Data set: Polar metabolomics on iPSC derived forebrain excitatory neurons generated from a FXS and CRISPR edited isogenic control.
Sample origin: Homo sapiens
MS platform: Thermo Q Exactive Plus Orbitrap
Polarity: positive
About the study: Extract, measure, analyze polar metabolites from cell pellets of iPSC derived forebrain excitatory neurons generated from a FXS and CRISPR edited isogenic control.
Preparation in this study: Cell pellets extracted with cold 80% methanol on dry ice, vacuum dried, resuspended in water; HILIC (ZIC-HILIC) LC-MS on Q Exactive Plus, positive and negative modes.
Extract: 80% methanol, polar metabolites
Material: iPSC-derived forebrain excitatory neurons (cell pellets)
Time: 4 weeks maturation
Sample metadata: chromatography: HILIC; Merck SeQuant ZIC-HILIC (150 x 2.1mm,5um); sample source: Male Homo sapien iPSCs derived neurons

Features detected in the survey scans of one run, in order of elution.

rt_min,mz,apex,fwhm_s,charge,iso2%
8.96,240.180,1.3e5,17,-,-
8.96,396.097,1.3e5,9,-,-
8.96,119.086,1.2e5,72,-,-
8.98,140.011,2.0e5,20,-,-
8.98,166.026,2.0e5,17,-,-
8.98,176.103,1.5e5,11,-,-
8.98,71.073,7.5e4,10,-,-
9.00,367.163,3.0e5,16,-,-
9.00,263.050,1.7e5,10,-,-
9.00,159.077,1.5e5,17,-,-
9.00,400.112,1.1e5,10,-,-
9.00,397.156,9.8e4,17,-,-
9.03,572.187,3.1e5,13,-,-
9.03,116.034,2.2e5,9,-,-
9.03,308.579,1.9e5,13,-,-
9.03,179.154,1.6e5,31,-,-
9.03,477.645,1.3e5,10,-,-
9.03,74.024,1.2e5,19,-,-
9.03,198.080,1.1e5,27,-,-
9.03,405.095,1.1e5,14,-,-
9.03,80.973,1.0e5,7,-,-
9.05,378.124,3.7e5,13,-,-
9.05,98.060,2.8e5,19,-,-
9.05,582.211,1.5e5,14,-,-
9.05,230.991,1.1e5,9,-,-
9.05,182.866,1.1e5,14,-,-
9.07,294.580,3.2e5,16,-,-
9.07,386.112,2.8e5,13,-,-
9.07,158.096,2.2e5,35,-,-
9.07,449.088,2.0e5,21,-,-
9.07,263.055,1.9e5,16,-,-
9.07,187.001,1.2e5,14,-,-
9.07,172.112,1.2e5,16,-,-
9.07,185.293,1.1e5,14,-,-
9.07,139.988,1.1e5,14,-,-
9.07,327.572,9.1e4,9,-,-
9.10,397.103,2.3e5,10,-,-
9.10,286.591,1.9e5,16,-,-
9.10,592.162,1.6e5,11,-,-
9.10,265.080,1.3e5,23,-,-
9.10,469.657,1.2e5,7,-,-
9.10,73.077,1.1e5,19,-,-
9.10,339.080,1.0e5,10,-,-
9.10,488.636,8.4e4,9,-,-
9.12,184.101,2.5e5,20,-,-
9.12,411.103,1.1e5,9,-,-
9.12,600.209,8.0e4,10,-,-
9.15,157.988,1.0e5,33,-,-
9.17,361.075,1.2e5,14,-,-
9.17,146.982,8.3e4,6,-,-
9.17,138.091,5.9e4,17,-,-
9.17,82.014,5.5e4,29,-,-
9.19,428.036,3.2e5,13,-,-
9.19,155.118,7.9e4,10,-,-
9.19,104.104,6.9e4,9,-,-
9.19,298.097,6.5e4,9,-,-
9.19,418.146,5.9e4,16,-,-
9.19,112.112,5.4e4,17,-,-
9.19,111.044,4.0e4,39,-,-
9.22,184.050,2.2e5,9,-,-
9.22,184.108,8.1e4,10,-,-
9.22,118.082,8.1e4,61,-,-
9.22,473.138,8.0e4,12,-,-
9.24,296.097,3.1e5,12,-,-
9.24,184.048,1.9e5,12,-,-
9.24,280.103,1.8e5,10,-,-
9.24,278.087,1.6e5,12,-,-
9.24,228.037,1.6e5,26,-,-
9.24,198.088,1.5e5,28,-,-
9.24,417.091,1.3e5,13,-,-
9.24,71.074,1.2e5,35,-,-
9.24,439.073,1.0e5,7,-,-
9.24,310.113,1.0e5,37,-,-
9.24,511.096,8.6e4,13,-,-
9.24,142.134,5.1e4,10,-,-
9.24,85.077,5.0e4,9,-,-
9.24,340.028,3.7e4,16,-,-
9.27,417.143,3.7e5,23,-,-
9.27,395.109,1.8e5,10,-,-
9.27,136.048,1.4e5,16,-,-
9.27,234.025,1.1e5,16,-,-
9.27,194.033,4.5e4,10,-,-
9.27,168.964,4.3e4,16,-,-
9.27,495.121,4.2e4,16,-,-
9.27,100.051,3.7e4,10,-,-
9.29,245.113,2.4e5,10,-,-
9.29,216.014,2.3e5,12,-,-
9.29,138.055,2.3e5,13,-,-
9.29,112.051,1.9e5,20,-,-
9.29,268.030,5.2e4,16,-,-
9.29,170.129,4.9e4,39,-,-
9.29,813.135,4.0e4,13,-,-
9.29,96.064,3.9e4,29,-,-
9.31,204.087,2.6e5,16,1,-
9.31,93.045,1.4e5,26,-,-
9.31,237.996,9.0e4,13,-,-
9.31,405.009,6.7e4,7,-,-
9.31,205.082,6.4e4,14,-,-
9.31,128.082,5.1e4,16,-,-
9.31,115.964,4.8e4,25,-,-
